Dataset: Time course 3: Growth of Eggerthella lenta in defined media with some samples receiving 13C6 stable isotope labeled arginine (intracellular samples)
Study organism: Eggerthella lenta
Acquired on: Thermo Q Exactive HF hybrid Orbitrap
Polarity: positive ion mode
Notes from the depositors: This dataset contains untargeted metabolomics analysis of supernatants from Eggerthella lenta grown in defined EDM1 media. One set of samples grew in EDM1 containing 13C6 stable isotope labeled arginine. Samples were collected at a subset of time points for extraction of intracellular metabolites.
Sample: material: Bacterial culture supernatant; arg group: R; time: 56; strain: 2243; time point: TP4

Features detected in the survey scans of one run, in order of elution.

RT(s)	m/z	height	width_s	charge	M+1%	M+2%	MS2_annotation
170	87.0918	8.7e5	8	-	-	-
175	113.9638	2.5e6	2	-	-	-
176	141.9587	2.4e7	2	-	-	-
176	329.3166	1.4e6	4	1	22	-
176	158.0271	6.0e6	9	-	-	-
177	113.9638	2.8e6	6	-	-	-
177	98.5121	8.6e5	2	-	-	-
178	87.0917	8.3e5	6	-	-	-
182	271.2746	1.0e6	6	1	19	-
183	141.9587	2.2e7	5	-	-	-
183	113.9638	2.6e6	4	-	-	-
183	98.5121	7.7e5	11	-	-	-
186	138.0915	2.4e7	5	-	-	-	C8H12NO+
186	72.0809	9.3e5	32	-	-	-
186	141.9587	2.3e7	3	-	-	-
186	144.9823	9.4e6	8	-	-	-
186	158.0272	6.2e6	14	-	-	-
186	103.9556	1.0e6	80	-	-	-
189	141.9587	2.2e7	6	-	-	-
189	144.9823	9.3e6	5	-	-	-
189	146.9805	4.3e6	5	-	-	-
189	118.0652	4.2e6	24	-	-	-
189	197.1731	4.1e6	349	1	7	-
189	100.0758	2.9e6	31	-	-	-
189	199.1887	1.7e6	348	-	-	-
189	87.0918	9.5e5	16	-	-	-
190	301.2852	3.0e6	5	1	18	2
194	138.0915	2.7e7	8	1	9	-	C8H12NO+
194	141.9587	2.2e7	4	-	-	-
195	144.9823	9.2e6	8	-	-	-
195	146.9805	4.1e6	8	-	-	-
197	118.0652	4.1e6	10	-	-	-
197	113.9638	2.5e6	14	-	-	-
202	146.9805	3.9e6	6	-	-	-
203	141.9587	2.2e7	7	-	-	-
203	144.9823	8.8e6	5	-	-	-
203	97.9689	4.8e6	5	-	-	-
203	118.0652	4.0e6	2	-	-	-
203	113.9638	2.4e6	2	-	-	-
203	102.1278	1.7e6	5	-	-	-	C6H16N+
203	116.0707	7.9e5	137	-	-	-	C5H9NO2 [M+H]+
205	102.1278	1.8e6	3	-	-	-	C6H16N+
206	139.0504	2.7e6	5	1	6	-	C6H7N2O2+
206	113.9638	2.5e6	8	-	-	-
207	87.0918	9.6e5	12	-	-	-
207	98.5121	8.5e5	3	-	-	-
213	113.9638	2.6e6	5	-	-	-
214	118.0652	4.1e6	6	-	-	-
216	158.0272	6.0e6	26	-	-	-
218	156.1385	8.1e5	16	-	-	-
219	113.9638	2.5e6	5	-	-	-
221	118.0652	3.8e6	9	-	-	-
221	118.0863	9.9e5	4	-	-	-
224	158.0271	5.9e6	3	-	-	-
224	113.9638	2.3e6	5	-	-	-
230	118.1227	6.1e6	8	1	6	-	C6H16NO+
230	113.9638	2.4e6	8	-	-	-
236	141.9587	1.9e7	2	-	-	-
236	158.1177	2.1e6	244	-	-	-	C8H16NO2+
236	118.0863	1.2e6	62	-	-	-
236	72.0809	7.9e5	19	-	-	-
237	100.0758	2.8e6	70	-	-	-
242	158.0271	6.3e6	30	-	-	-
247	141.9587	2.3e7	11	-	-	-
247	97.9689	5.2e6	45	-	-	-
250	113.9638	2.7e6	10	-	-	-
252	86.0601	8.3e5	4	1	5	-
252	239.1756	7.6e5	11	1	13	-
256	158.0271	6.0e6	7	-	-	-
256	97.9689	5.6e6	11	-	-	-
256	130.0864	1.3e6	4	1	7	-	C6H12NO2+
264	141.9587	3.0e7	18	-	-	-
264	144.9823	6.3e6	18	-	-	-
264	158.0271	6.0e6	4	-	-	-
264	87.0917	1.2e6	5	-	-	-
265	97.9689	6.5e6	5	-	-	-
265	118.0652	4.5e6	42	-	-	-
266	113.9638	3.5e6	11	-	-	-
267	98.5121	8.7e5	17	-	-	-
268	141.9587	2.9e7	3	-	-	-
268	144.9823	5.7e6	5	-	-	-
270	87.0918	1.3e6	13	-	-	-	C4H11N2+
271	100.0758	2.7e6	61	-	-	-
272	72.9372	7.8e5	46	-	-	-
276	118.0652	4.3e6	7	-	-	-
276	113.9638	3.7e6	4	-	-	-
276	98.5121	1.1e6	4	-	-	-
276	105.0700	1.0e6	8	1	9	-
278	158.0272	6.4e6	24	-	-	-
280	141.9587	3.2e7	16	-	-	-
280	97.9689	7.2e6	44	1	2	-
280	144.9823	5.3e6	52	-	-	-
280	287.8891	4.2e6	64	1	8	9
280	118.0652	4.1e6	10	-	-	-
280	113.9638	3.7e6	4	-	-	-
280	138.9955	3.1e6	55	1	5	-
280	328.9156	1.9e6	64	-	-	-
280	87.0918	1.2e6	27	-	-	-	C4H11N2+
280	98.5121	1.1e6	2	-	-	-
281	214.0801	1.0e6	10	-	-	-
